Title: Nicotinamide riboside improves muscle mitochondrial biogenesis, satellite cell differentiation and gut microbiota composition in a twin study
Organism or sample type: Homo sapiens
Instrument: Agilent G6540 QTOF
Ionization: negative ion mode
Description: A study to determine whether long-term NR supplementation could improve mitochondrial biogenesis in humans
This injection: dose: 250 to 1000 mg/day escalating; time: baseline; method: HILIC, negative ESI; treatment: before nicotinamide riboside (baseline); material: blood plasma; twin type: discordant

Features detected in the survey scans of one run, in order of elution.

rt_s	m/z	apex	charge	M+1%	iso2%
72	428.998	1.3e3	-	-	-
72	364.991	1.3e3	-	-	-
72	286.985	1.1e3	-	-	-
72	256.988	1.4e3	-	-	-
72	272.997	1.2e3	-	-	-
73	382.997	1.7e3	-	-	-
73	476.992	1.6e3	-	-	-
73	831.005	1.2e3	-	-	-
73	292.992	1.1e3	-	-	-
73	557.319	1.1e3	-	-	-
73	1035.663	1.5e3	-	-	-
73	532.301	1.1e3	-	-	-
75	614.345	1.7e3	-	-	-
75	538.316	1.4e3	-	-	-
75	742.996	1.3e3	-	-	-
75	250.995	1.2e3	-	-	-
75	661.009	1.2e3	-	-	-
75	352.996	1.2e3	-	-	-
75	402.997	1.6e3	-	-	-
75	575.002	1.3e3	-	-	-
75	656.316	1.2e3	-	-	-
76	478.995	1.6e3	-	-	-
76	508.339	1.2e3	-	-	-
76	799.009	1.1e3	-	-	-
76	718.998	1.4e3	-	-	-
76	284.992	1.3e3	-	-	-
76	989.002	1.1e3	-	-	-
76	330.993	1.1e3	-	-	-
76	1092.725	1.0e3	-	-	-
77	266.992	1.3e3	-	-	-
77	348.995	1.3e3	-	-	-
77	764.995	1.2e3	-	-	-
77	881.006	1.2e3	-	-	-
78	430.995	1.5e3	-	-	-
78	506.325	1.5e3	-	-	-
78	610.998	1.3e3	-	-	-
78	647.004	1.0e3	-	-	-
78	911.007	1.0e3	-	-	-
78	566.997	1.7e3	-	-	-
78	498.995	1.6e3	-	-	-
79	1085.675	1.4e3	-	-	-
79	729.002	1.4e3	-	-	-
79	554.342	1.3e3	-	-	-
79	734.995	1.0e3	-	-	-
79	462.997	1.7e3	-	-	-
79	360.991	1.6e3	-	-	-
79	431.001	1.4e3	-	-	-
79	1083.666	1.4e3	-	-	-
79	901.004	1.2e3	-	-	-
80	534.995	1.6e3	-	-	-
80	476.997	1.4e3	-	-	-
80	745.010	1.4e3	-	-	-
80	442.994	1.3e3	-	-	-
80	286.987	1.3e3	-	-	-
80	665.005	1.2e3	-	-	-
80	695.010	1.2e3	-	-	-
81	354.991	1.6e3	-	-	-
81	1554.990	1.4e3	1	84	-
81	378.999	1.4e3	-	-	-
81	686.997	1.3e3	-	-	-
81	526.994	1.6e3	-	-	-
81	320.997	1.6e3	-	-	-
81	719.006	1.5e3	-	-	-
81	583.001	1.5e3	-	-	-
81	622.996	1.4e3	-	-	-
81	330.992	1.4e3	-	-	-
81	278.988	1.1e3	-	-	-
81	228.992	1.1e3	-	-	-
81	328.991	1.1e3	-	-	-
82	1103.649	1.6e3	1	54	-
82	556.995	1.5e3	-	-	-
82	1025.631	1.4e3	1	56	-
82	557.319	1.1e3	-	-	-
82	236.986	1.0e3	-	-	-
83	608.999	1.5e3	-	-	-
83	242.989	1.4e3	-	-	-
83	761.005	1.3e3	-	-	-
83	1033.648	1.4e3	-	-	-
83	101.024	1.4e3	-	-	-
84	474.994	1.6e3	-	-	-
84	590.997	1.3e3	-	-	-
84	606.302	1.6e3	-	-	-
84	486.993	1.6e3	-	-	-
84	542.997	1.5e3	-	-	-
84	310.994	1.3e3	-	-	-
85	613.000	1.6e3	-	-	-
85	488.994	1.6e3	-	-	-
85	527.003	1.4e3	-	-	-
85	292.989	1.4e3	-	-	-
85	286.992	1.4e3	-	-	-
86	508.995	1.7e3	-	-	-
86	468.992	1.6e3	-	-	-
86	378.995	1.4e3	-	-	-
86	444.996	1.4e3	-	-	-
86	626.994	1.4e3	-	-	-
86	659.001	1.4e3	-	-	-
86	735.002	1.3e3	-	-	-
86	789.004	1.3e3	-	-	-
86	635.002	1.2e3	-	-	-
86	254.989	1.0e3	-	-	-
